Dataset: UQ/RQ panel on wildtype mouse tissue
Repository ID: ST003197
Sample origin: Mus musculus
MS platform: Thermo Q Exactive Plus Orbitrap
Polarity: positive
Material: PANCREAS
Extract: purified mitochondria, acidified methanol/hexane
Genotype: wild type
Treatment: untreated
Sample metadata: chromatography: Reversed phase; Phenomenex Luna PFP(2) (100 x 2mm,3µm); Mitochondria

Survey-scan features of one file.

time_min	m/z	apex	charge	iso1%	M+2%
4.61	978.791	3.2e4	-	-	-
4.61	737.663	2.4e4	-	-	-
4.61	885.696	2.3e4	-	-	-
4.62	608.572	5.1e4	-	-	-
4.62	611.459	4.3e4	-	-	-
4.62	727.616	3.6e4	-	-	-
4.62	817.615	3.5e4	-	-	-
4.62	934.775	3.0e4	-	-	-
4.62	670.439	2.7e4	-	-	-
4.62	977.789	2.7e4	-	-	-
4.62	796.682	2.4e4	-	-	-
4.62	929.722	2.3e4	-	-	-
4.62	673.594	2.2e4	-	-	-
4.63	822.715	6.9e4	-	-	-
4.63	908.753	4.9e4	1	67	-
4.63	832.643	3.6e4	-	-	-
4.63	867.752	3.1e4	-	-	-
4.63	790.681	2.9e4	-	-	-
4.63	684.568	2.4e4	-	-	-
4.63	835.731	2.4e4	-	-	-
4.64	741.458	7.6e4	-	-	-
4.64	720.642	6.9e4	-	-	-
4.64	858.671	5.1e4	-	-	-
4.64	958.831	3.3e4	-	-	-
4.64	883.714	2.4e4	-	-	-
4.65	638.568	7.0e4	-	-	-
4.65	715.603	5.6e4	-	-	-
4.65	631.462	4.9e4	1	54	-
4.65	879.583	4.3e4	-	-	-
4.65	880.768	3.7e4	1	88	-
4.65	716.548	3.5e4	-	-	-
4.65	634.983	2.2e4	1	54	-
4.66	851.603	6.7e4	-	-	-
4.66	863.613	4.7e4	-	-	-
4.66	859.686	4.0e4	-	-	-
4.66	944.747	3.5e4	1	68	-
4.66	959.815	3.3e4	-	-	-
4.66	752.665	2.8e4	-	-	-
4.66	930.730	2.4e4	-	-	-
4.66	689.614	2.4e4	-	-	-
4.66	726.593	2.2e4	-	-	-
4.67	800.631	5.6e4	-	-	-
4.67	743.625	4.8e4	-	-	-
4.67	915.713	3.6e4	-	-	-
4.67	699.591	3.0e4	-	-	-
4.67	982.817	2.2e4	-	-	-
4.68	861.628	7.6e4	-	-	-
4.68	920.724	7.4e4	-	-	-
4.68	791.546	7.0e4	-	-	-
4.68	873.725	6.2e4	-	-	-
4.68	689.504	5.6e4	-	-	-
4.68	836.716	5.5e4	1	48	42
4.68	840.564	3.9e4	-	-	-
4.68	835.578	3.3e4	-	-	-
4.68	835.693	3.2e4	-	-	-
4.69	725.502	6.2e4	-	-	-
4.69	777.562	4.7e4	1	63	-
4.70	811.351	6.9e4	-	-	-
4.70	810.359	6.7e4	-	-	-
4.70	790.557	5.0e4	-	-	-
4.70	621.432	4.6e4	-	-	-
4.71	844.652	7.9e4	-	-	-
4.71	649.429	7.2e4	-	-	-
4.71	765.380	5.2e4	-	-	-
4.71	608.497	5.1e4	-	-	-
4.71	850.378	5.0e4	-	-	-
4.71	847.594	4.5e4	-	-	-
4.72	819.595	7.3e4	-	-	-
4.72	664.825	6.6e4	-	-	-
4.72	844.640	5.7e4	-	-	-
4.72	669.413	4.6e4	-	-	-
4.72	874.728	4.2e4	-	-	-
4.72	735.661	2.9e4	-	-	-
4.73	681.677	7.7e4	-	-	-
4.73	615.622	7.5e4	-	-	-
4.73	785.588	7.3e4	-	-	-
4.73	707.492	6.3e4	-	-	-
4.73	816.649	6.3e4	-	-	-
4.73	850.607	6.1e4	-	-	-
4.73	921.727	5.8e4	-	-	-
4.73	818.470	5.3e4	-	-	-
4.73	936.756	4.9e4	-	-	-
4.73	855.334	4.8e4	-	-	-
4.73	861.485	4.6e4	-	-	-
4.73	926.760	4.6e4	-	-	-
4.73	670.414	4.2e4	-	-	-
4.73	743.400	4.0e4	-	-	-
4.73	702.618	3.9e4	-	-	-
4.73	842.661	3.1e4	-	-	-
4.73	658.508	2.6e4	-	-	-
4.73	611.355	2.6e4	-	-	-
4.74	606.581	6.9e4	-	-	-
4.74	778.568	6.8e4	-	-	-
4.74	900.736	6.5e4	-	-	-
4.74	649.437	5.1e4	-	-	-
4.75	734.656	6.3e4	-	-	-
4.75	920.714	6.1e4	-	-	-
4.75	841.513	5.5e4	-	-	-
4.76	936.776	7.7e4	-	-	-
4.76	934.736	5.4e4	-	-	-
4.76	748.541	4.8e4	-	-	-
4.76	835.576	4.3e4	-	-	-
4.76	734.541	4.1e4	-	-	-
4.76	760.204	3.7e4	1	65	-
4.76	872.690	3.3e4	-	-	-
4.76	624.387	2.8e4	-	-	-
4.76	978.775	2.4e4	-	-	-
4.77	658.602	7.4e4	1	53	-
4.77	679.455	7.2e4	-	-	-
4.77	600.558	6.9e4	1	60	-
4.77	613.475	5.2e4	-	-	-
4.77	636.594	4.8e4	-	-	-
4.77	845.632	4.4e4	1	73	-
4.77	800.663	3.3e4	-	-	-
4.77	818.709	3.2e4	-	-	-
4.77	605.531	3.0e4	-	-	-
4.77	804.558	3.0e4	-	-	-
4.77	925.760	3.0e4	-	-	-
4.77	855.717	2.7e4	-	-	-
4.77	701.527	2.6e4	-	-	-
4.77	637.607	2.3e4	-	-	-
4.78	614.481	4.9e4	1	29	-
4.78	722.657	4.7e4	-	-	-
4.78	897.748	4.4e4	-	-	-
4.78	794.701	3.5e4	-	-	-
4.78	801.640	3.3e4	-	-	-
4.78	886.707	3.1e4	1	77	-
4.78	860.657	2.9e4	-	-	-
4.78	812.511	2.5e4	-	-	-
4.78	752.673	2.4e4	-	-	-
4.78	930.734	2.4e4	-	-	-
4.78	840.703	2.3e4	-	-	-
4.79	895.733	5.8e4	-	-	-
4.79	659.499	5.6e4	-	-	-
4.79	672.524	3.8e4	-	-	-
4.79	851.612	3.7e4	-	-	-
4.79	871.719	3.6e4	-	-	-
4.79	827.699	3.3e4	-	-	-
4.79	879.580	3.2e4	-	-	-
4.79	635.456	3.0e4	-	-	-
4.79	769.663	2.8e4	-	-	-
4.79	884.710	2.8e4	-	-	-
4.79	915.724	2.8e4	-	-	-
4.79	898.738	2.6e4	-	-	-
4.79	854.712	2.3e4	-	-	-
4.79	956.756	2.3e4	-	-	-
4.79	854.580	2.2e4	-	-	-
4.80	702.538	6.0e4	-	-	-
4.80	644.493	5.8e4	-	-	-
4.80	747.570	5.6e4	-	-	-
4.80	692.654	5.6e4	-	-	-
4.80	768.538	5.2e4	-	-	-
4.80	716.637	4.6e4	-	-	-
4.80	689.520	4.6e4	-	-	-
4.80	625.480	4.4e4	1	55	-
4.80	774.429	4.1e4	-	-	-
4.80	699.593	4.0e4	-	-	-
4.80	652.631	4.0e4	-	-	-
4.80	808.565	3.9e4	-	-	-
4.80	919.710	3.5e4	-	-	-
4.80	658.501	3.0e4	-	-	-
4.80	880.762	2.7e4	-	-	-
4.80	633.483	2.7e4	-	-	-
4.80	797.667	2.4e4	-	-	-
4.80	882.736	2.2e4	-	-	-
4.80	840.553	2.1e4	-	-	-
4.81	900.747	7.9e4	1	70	-
4.81	628.819	7.6e4	-	-	-
4.81	646.838	7.5e4	-	-	-
4.81	646.387	7.4e4	-	-	-
4.81	628.387	6.8e4	-	-	-
4.81	644.497	6.1e4	-	-	-
4.81	798.453	5.0e4	-	-	-
4.81	797.453	4.6e4	-	-	-
4.81	749.535	4.2e4	-	-	-
4.81	799.467	3.9e4	-	-	-
4.81	908.774	3.7e4	-	-	-
4.81	851.587	3.0e4	-	-	-
4.81	878.758	2.8e4	-	-	-
4.81	914.741	2.5e4	-	-	-
4.81	619.536	2.4e4	-	-	-
4.81	873.687	2.3e4	-	-	-
4.81	693.457	2.2e4	-	-	-
4.81	911.722	2.1e4	-	-	-
4.82	655.632	4.8e4	-	-	-
4.82	679.470	4.7e4	-	-	-
4.82	667.648	4.2e4	-	-	-
4.82	774.677	3.9e4	-	-	-
4.82	729.567	2.7e4	-	-	-
4.82	825.683	2.3e4	1	80	-
4.83	694.493	7.6e4	-	-	-
4.83	703.543	6.5e4	-	-	-
4.83	696.639	3.6e4	-	-	-
4.83	777.576	2.9e4	-	-	-
4.83	680.609	2.9e4	-	-	-
4.83	723.656	2.6e4	-	-	-
4.83	868.719	2.3e4	-	-	-
4.83	819.591	2.2e4	-	-	-
4.84	700.551	7.0e4	-	-	-
4.84	848.739	6.1e4	-	-	-
